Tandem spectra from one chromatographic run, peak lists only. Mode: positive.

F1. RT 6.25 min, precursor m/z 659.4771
89.0597 60
133.0858 76
177.1123 35
227.2006 999
228.2041 166
641.4482 138
642.4501 53
659.4778 222

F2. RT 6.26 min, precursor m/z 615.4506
89.0599 49
133.0864 55
177.1112 27
227.2006 999
228.2039 168
597.4213 163
598.4241 51
615.4500 169

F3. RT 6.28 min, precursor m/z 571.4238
89.0598 34
133.0853 40
177.1124 24
227.2005 999
228.2034 164
229.2074 21
553.3948 155
554.3981 47
571.4247 85

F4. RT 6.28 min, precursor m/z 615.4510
89.0600 49
133.0862 52
177.1123 21
227.2007 999
228.2037 166
553.3949 22
597.4210 110
598.4257 36
615.4512 113

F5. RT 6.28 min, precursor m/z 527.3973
89.0597 26
133.0860 32
227.2007 999
228.2036 154
509.3697 142
510.3731 37
527.3977 49

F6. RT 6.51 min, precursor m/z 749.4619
87.0411 65
89.0603 35
133.0871 64
143.1083 34
147.0828 51
177.1086 47
220.1206 32
227.1987 57
254.1439 30
291.2351 37
371.2988 30
569.3623 38
605.3557 42
606.3745 70
693.3901 40
745.5087 55
746.4393 43
746.5050 65
746.9617 42
747.4561 91
747.5430 37
749.4667 999

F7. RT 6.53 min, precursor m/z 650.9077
89.0606 537
102.0685 231
117.0701 196
133.0867 768
177.1120 273
200.1001 202
247.2061 315
265.1649 238
309.2868 202
325.2757 607
407.2109 234
411.2528 446
471.2724 376
591.3199 225
592.3181 228
647.3991 527
648.3599 414
648.4202 446
648.9263 244
648.9697 299
649.3494 276
650.9032 999

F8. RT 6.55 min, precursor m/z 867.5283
89.0599 28
91.0529 33
133.0849 40
155.0886 17
209.1152 22
227.2022 112
228.2069 72
242.2809 21
396.7876 18
403.1977 18
489.9383 17
627.3345 23
700.9094 18
807.4140 28
809.5162 18
821.5173 23
863.5426 59
864.5291 42
864.5751 72
865.4567 23
865.5319 69
867.5317 999

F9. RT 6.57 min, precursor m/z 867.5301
89.0611 38
133.0868 32
185.0305 32
199.1693 30
209.1331 26
210.1235 16
227.2000 76
228.2054 110
229.2063 16
323.2375 18
325.2934 25
568.3299 18
627.3493 17
786.7139 17
807.4205 18
863.5773 96
864.5158 38
864.5922 21
865.5264 49
865.5573 65
866.0184 28
867.5301 999

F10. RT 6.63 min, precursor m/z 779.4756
89.0581 16
133.0853 30
169.1023 16
187.0996 15
189.1639 14
227.2000 102
228.2046 65
325.2703 28
339.2777 15
579.2999 15
723.4041 22
724.3862 15
733.4742 25
775.5170 33
776.3876 16
776.4280 14
776.4928 47
777.3696 14
777.4225 18
777.4791 34
777.5664 21
779.4773 999

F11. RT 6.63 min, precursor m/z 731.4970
89.0605 31
133.0871 38
205.1071 22
227.2006 999
228.2042 132
229.2079 31
271.2282 22
731.4996 179

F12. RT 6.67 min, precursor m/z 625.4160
212.9157 30
227.2008 229
228.2035 34
243.9394 23
245.9365 45
246.9199 25
247.9310 34
267.9402 27
274.9327 25
287.9476 24
289.9424 28
331.9547 39
393.9715 41
413.9763 29
415.9714 23
455.9866 31
475.9929 46
477.9902 43
540.0062 89
558.0183 40
622.0292 999
623.0322 277

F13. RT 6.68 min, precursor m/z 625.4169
227.2001 225
228.2040 40
243.9410 28
245.9369 53
246.9223 23
247.9322 29
267.9415 25
274.9323 23
287.9470 24
289.9430 28
290.9263 22
331.9547 23
393.9688 28
413.9753 22
455.9878 29
475.9909 30
477.9892 38
540.0052 83
558.0161 37
622.0286 999
623.0315 268

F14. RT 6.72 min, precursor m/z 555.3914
89.0597 36
133.0860 22
177.1137 22
227.2004 999
228.2029 139
229.2062 28
255.2326 116
257.2285 25
509.3712 24
553.3007 26
555.3924 141

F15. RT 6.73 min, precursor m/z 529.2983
89.0591 42
95.0871 23
117.0921 37
133.0867 72
149.1320 17
211.2032 29
221.1390 29
233.1992 15
255.2313 412
256.2360 64
303.1016 24
327.2048 30
377.2050 20
439.8393 16
457.2777 78
458.2736 41
510.4127 15
522.3418 38
526.3953 17
526.4382 24
527.3192 26
529.2985 999

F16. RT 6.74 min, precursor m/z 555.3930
89.0608 20
133.0863 24
227.2010 999
228.2039 185
255.2315 136
257.2298 23
509.3714 34
553.3376 21
555.3875 89

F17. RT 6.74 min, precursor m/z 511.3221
89.0609 84
133.0862 100
166.0936 21
177.1111 27
221.1328 20
227.2011 999
228.2040 154
229.2087 28
255.2320 558
256.2346 110
315.1390 20
465.3353 24
500.3272 21
508.8409 22
511.3180 579

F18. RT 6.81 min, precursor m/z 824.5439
255.2332 31
256.2354 28
595.3307 23
820.5898 21
824.5441 999

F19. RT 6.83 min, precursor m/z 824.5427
255.2315 28
256.2353 22
257.2381 13
595.3297 26
820.5938 17
821.5911 13
824.5438 999

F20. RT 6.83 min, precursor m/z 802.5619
89.0602 53
133.0853 77
177.1123 49
255.2321 999
256.2352 168
387.3109 22
802.5607 71

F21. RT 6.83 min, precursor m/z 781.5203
779.5139 999
781.5209 108

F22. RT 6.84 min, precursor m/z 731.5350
89.0597 57
133.0857 59
177.1121 22
255.2320 999
256.2351 183
257.2376 23
507.2794 25
713.5056 60
714.5093 23
731.5356 180

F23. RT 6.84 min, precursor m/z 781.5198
779.5137 999
781.5203 108

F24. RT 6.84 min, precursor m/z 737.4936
735.4876 999
737.4940 109

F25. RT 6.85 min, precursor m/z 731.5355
89.0601 43
133.0859 62
177.1119 25
255.2323 999
256.2356 190
257.2387 22
507.2774 26
713.5057 103
714.5096 41
731.5359 291

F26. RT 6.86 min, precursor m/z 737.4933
735.4871 999
737.4933 106

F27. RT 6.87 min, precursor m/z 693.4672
691.4613 999
693.4670 100

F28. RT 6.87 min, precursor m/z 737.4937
735.4872 999
737.4927 105

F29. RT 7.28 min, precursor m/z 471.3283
93.0669 54
97.0621 79
101.0639 92
109.0057 43
109.1026 66
121.0128 59
129.0526 54
137.0583 54
198.0885 63
208.0795 63
219.1238 52
251.0439 50
262.1922 49
263.2389 54
292.2052 66
370.1750 59
413.3382 88
427.2753 72
451.3208 43
451.3456 49
469.3107 120
471.3334 999

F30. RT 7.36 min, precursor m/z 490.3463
85.1014 45
89.0599 123
95.0840 38
103.0384 27
131.0716 29
133.0872 66
144.0760 22
171.1342 27
177.1137 55
188.1008 21
232.1319 21
239.2374 25
255.2339 123
283.2626 999
284.2659 211
488.2985 70
488.7981 44

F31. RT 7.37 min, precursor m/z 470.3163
89.0601 81
95.0858 39
133.0870 104
144.0768 50
177.1015 29
221.2286 25
239.2385 50
283.2636 999
284.2667 187
285.2740 21
327.2876 22
377.2149 25
470.3160 106

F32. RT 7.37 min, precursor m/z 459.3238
80.0554 22
87.0447 39
89.0603 273
90.0638 26
107.0717 23
109.1007 32
133.0850 216
134.0890 33
155.0975 23
175.0955 22
177.1135 120
221.1358 26
239.2328 21
283.1740 27
283.2636 999
284.2669 289
285.2697 26

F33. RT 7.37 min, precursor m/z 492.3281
89.0610 221
121.1019 27
133.0851 84
144.0774 27
145.0920 27
171.1343 30
177.1125 45
188.1014 80
199.1691 36
205.1893 32
221.1379 56
255.2320 444
283.2046 48
283.2636 999
284.2652 196
285.2708 36
362.2199 31
397.3517 27
421.2361 27
436.3143 32
455.3072 27
489.7781 31

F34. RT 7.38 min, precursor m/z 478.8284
89.0586 109
109.1012 37
124.0821 52
133.0885 68
144.0782 43
155.0997 28
177.1087 61
188.1061 44
199.1722 37
221.1359 22
227.2026 22
239.2357 37
255.2329 168
257.2433 22
283.2650 999
284.2658 194
285.2672 34
329.7474 23
470.3183 37
470.8112 21

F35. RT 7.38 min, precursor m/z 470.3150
89.0585 76
133.0848 47
177.1125 65
188.1029 63
210.1141 23
239.2366 133
283.2619 999
284.2654 191
333.1980 33
377.2158 30
470.3170 33

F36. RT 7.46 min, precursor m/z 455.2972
81.0341 63
87.0454 46
89.0545 58
93.0697 78
123.1140 87
143.1143 61
187.1477 49
211.2080 58
227.1988 46
228.2099 107
247.1997 63
283.2720 104
309.2783 104
333.2725 56
395.7274 90
404.1413 70
431.2323 58
436.2932 56
441.3791 80
445.8257 46
451.5086 80
455.3000 999

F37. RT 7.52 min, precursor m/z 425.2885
135.1171 97
151.1463 64
175.0983 64
175.1341 59
283.2642 274
309.2747 67
321.2350 62
425.2866 999

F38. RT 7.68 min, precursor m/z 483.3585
87.0484 73
88.0450 56
89.0578 81
97.0827 41
97.1010 44
127.1465 44
133.0854 69
143.1082 47
166.0905 68
210.1187 47
221.1411 90
232.1250 65
244.7702 44
254.1333 59
283.2624 75
312.7730 51
344.2569 47
344.3347 44
363.3219 53
373.1628 47
481.3522 999
483.3597 159

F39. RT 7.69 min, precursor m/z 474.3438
89.0605 186
97.0480 37
99.1164 45
133.0841 135
149.0965 32
156.0979 34
173.8874 33
177.1113 125
179.1432 34
203.0800 42
221.1523 61
227.1983 37
283.2635 100
284.2642 44
309.2780 999
310.2844 51
435.2781 33
459.3738 144
463.3303 39
463.8269 37
471.3203 78
472.0538 38

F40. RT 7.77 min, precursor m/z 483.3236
86.0589 72
121.1050 57
133.0864 29
171.1389 46
175.1312 35
187.0545 32
191.1786 34
198.1413 44
219.1544 32
233.1223 40
287.2354 38
297.2752 31
307.2719 37
313.2720 48
381.3347 32
389.2536 31
392.3487 34
422.1058 31
480.3164 35
480.5180 35
481.2614 69
481.3493 999

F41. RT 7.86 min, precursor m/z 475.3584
85.1019 54
103.0398 66
107.0718 114
113.0590 64
117.0931 86
133.0895 100
139.0073 66
168.1060 56
171.1378 999
172.1458 238
173.1475 52
190.1663 52
199.1684 867
200.1743 132
227.2004 569
228.2040 160
283.2619 102
284.2642 82
309.2888 88
417.3000 60
431.3115 54
473.3141 66

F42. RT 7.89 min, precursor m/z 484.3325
80.0538 29
81.0704 32
97.1002 49
127.1481 29
133.0885 75
166.0919 80
171.1373 63
173.1567 54
177.1101 56
186.0899 28
210.1160 49
227.2015 114
235.2057 37
268.2763 39
311.2946 999
312.3003 155
313.2570 33
417.2316 32
421.2385 41
482.3710 39
482.4200 32
482.4810 28

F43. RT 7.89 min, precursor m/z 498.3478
87.0445 31
89.0599 252
131.0692 22
133.0856 231
177.1116 103
221.1389 45
267.2686 40
311.2951 999
312.2988 250
313.3000 21
495.3253 92
495.8275 93
496.3236 42
498.3488 70

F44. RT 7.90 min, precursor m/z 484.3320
81.0700 27
87.0467 20
89.0593 24
95.0861 27
115.1159 24
133.0842 34
166.0923 77
177.1124 28
210.1146 30
249.2556 21
267.2700 65
268.2706 27
311.2956 999
312.2973 247
313.3022 22
482.2593 20

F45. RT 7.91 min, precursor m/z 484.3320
81.0699 21
89.0601 75
95.0856 36
97.0993 31
123.1180 24
133.0862 36
144.0771 26
177.1100 41
188.1017 21
221.1346 24
232.1272 21
267.2676 63
311.2950 999
312.2979 262
351.2032 20
377.2150 29
429.2907 21

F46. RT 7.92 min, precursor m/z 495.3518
87.0446 47
89.0607 241
95.0865 21
133.0860 186
155.0984 33
177.1121 135
221.1395 31
267.2725 22
311.2948 999
312.2950 215
313.2990 31

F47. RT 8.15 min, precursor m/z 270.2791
83.0851 97
185.9984 51
213.1221 67
248.9304 97
270.2752 999

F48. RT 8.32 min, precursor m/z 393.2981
109.1005 71
121.0999 73
135.1204 80
151.0970 61
170.9735 47
341.3238 59
391.1869 78
391.2965 215
391.3395 40
393.3008 999

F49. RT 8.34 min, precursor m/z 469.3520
89.0593 72
95.0853 62
97.1035 47
135.1063 62
137.1291 57
139.1452 59
155.1084 47
171.0008 54
171.1462 76
173.1328 67
197.0132 79
249.0716 62
307.2958 57
342.2838 59
351.3152 57
354.3179 52
361.1924 89
466.3801 57
466.5125 104
466.5463 54
467.4939 54
469.3493 999

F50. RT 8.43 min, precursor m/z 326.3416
77.0064 26
97.1070 40
133.0916 46
142.0759 24
159.1184 20
171.1177 31
187.1473 67
201.1698 38
215.1876 31
227.1977 21
257.2403 38
268.2583 27
276.2769 37
284.2944 134
284.8234 19
285.2992 107
289.1768 31
302.3143 26
311.1783 32
324.3185 27
324.3446 42
326.3386 999

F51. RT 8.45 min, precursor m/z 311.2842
85.0983 794
95.0832 589
98.1059 614
115.0563 666
125.0946 563
159.1226 512
269.2855 999
272.1474 563
309.1229 538
309.2147 589

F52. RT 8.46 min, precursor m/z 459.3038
140.1187 92
231.1951 74
277.2875 71
291.1317 58
292.1224 63
311.2977 999
312.2942 148
323.2975 63
324.2971 84
347.1744 97
403.2390 121
404.2360 42
415.2993 61
424.3690 69
456.3704 69
456.8047 50
457.2877 116
457.3331 121
459.3056 280

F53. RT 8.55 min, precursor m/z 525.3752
95.0856 81
115.0767 44
122.1091 39
151.1138 27
151.1550 39
161.1357 34
174.1426 32
175.1305 26
219.2028 27
231.1079 38
299.2773 35
311.3113 40
324.0931 31
346.3537 43
347.3408 32
352.1781 44
364.3569 26
509.3897 36
522.3594 27
522.5877 90
523.2641 49
525.3790 999

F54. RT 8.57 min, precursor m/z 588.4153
81.0689 24
87.0433 25
97.1009 35
133.0876 51
171.1375 22
173.1497 36
175.1362 73
199.1684 63
219.2118 27
227.2003 999
228.2048 95
255.2320 33
291.2161 30
311.2892 51
345.3525 42
465.4062 25
558.0206 68
585.4390 107
585.9091 38
586.0471 66
586.3997 29
586.4376 80

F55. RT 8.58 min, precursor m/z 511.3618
83.0874 34
87.0431 97
97.0992 41
99.0802 31
115.0725 27
161.1376 40
175.1362 35
176.1346 28
203.1257 46
204.1490 35
227.2055 40
283.1816 30
284.2640 27
378.0469 32
381.3677 33
467.3577 35
508.5527 149
509.3256 56
509.3831 88
509.5416 35
509.5684 58
511.3633 999

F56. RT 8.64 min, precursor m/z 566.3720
95.0818 35
117.0894 84
125.0974 47
133.0856 51
171.1384 50
227.2004 830
236.7419 41
255.2293 67
277.1915 40
282.2754 126
283.2611 110
299.3047 42
310.3053 114
327.1986 71
345.2224 40
384.7394 42
464.3134 65
563.3580 44
563.3937 43
564.3574 56
564.4045 54
566.3752 999

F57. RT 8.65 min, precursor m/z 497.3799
81.0645 45
87.0442 33
98.9835 97
125.1305 60
197.1918 34
205.1104 61
215.1434 31
223.1191 27
255.2175 45
256.2291 30
283.2559 33
313.3007 33
319.3335 94
347.3722 38
377.3663 44
436.3670 31
439.3728 86
475.3934 27
494.3794 46
494.5679 164
495.5646 116
497.3806 999

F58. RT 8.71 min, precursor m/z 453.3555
98.9833 178
100.9865 66
117.0916 89
135.1033 66
215.1371 56
317.2027 66
391.3652 43
420.2628 56
433.4505 48
434.1109 41
451.3564 58
453.3553 999

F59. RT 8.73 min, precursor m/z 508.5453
85.1069 96
87.0434 48
89.0611 44
173.0682 48
198.9120 44
200.1022 52
218.0227 52
227.2012 593
228.2037 266
255.2331 44
256.2580 61
257.2701 63
283.2935 63
284.2879 57
311.2931 65
414.1601 73
417.2011 63
430.3045 44
452.3834 54
491.5488 75
506.8104 65
508.5504 999

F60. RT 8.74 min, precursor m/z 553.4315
87.0405 163
95.0842 250
117.0873 275
158.1214 163
204.1564 163
207.2106 148
211.2059 168
227.2000 836
239.1636 199
255.2260 270
269.1794 158
281.3001 168
282.2810 255
311.2636 275
311.2916 999
312.2968 270
373.3792 336
509.5251 209
513.8295 163
550.4656 387
551.3986 158
551.5178 347

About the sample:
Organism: Homo sapiens
Mass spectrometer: maXis impact HD
Preparation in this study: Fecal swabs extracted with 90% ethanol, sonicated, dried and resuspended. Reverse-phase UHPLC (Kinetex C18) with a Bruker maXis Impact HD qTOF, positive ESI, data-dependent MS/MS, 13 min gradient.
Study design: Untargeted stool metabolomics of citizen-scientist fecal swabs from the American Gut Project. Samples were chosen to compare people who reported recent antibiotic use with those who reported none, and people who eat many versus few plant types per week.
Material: stool (fecal swab)
Extract: 90% ethanol-water
Method: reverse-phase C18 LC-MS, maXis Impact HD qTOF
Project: American Gut Phase 1 - Metabolomics
Tags: human, stool, fecal, metabolome
Repository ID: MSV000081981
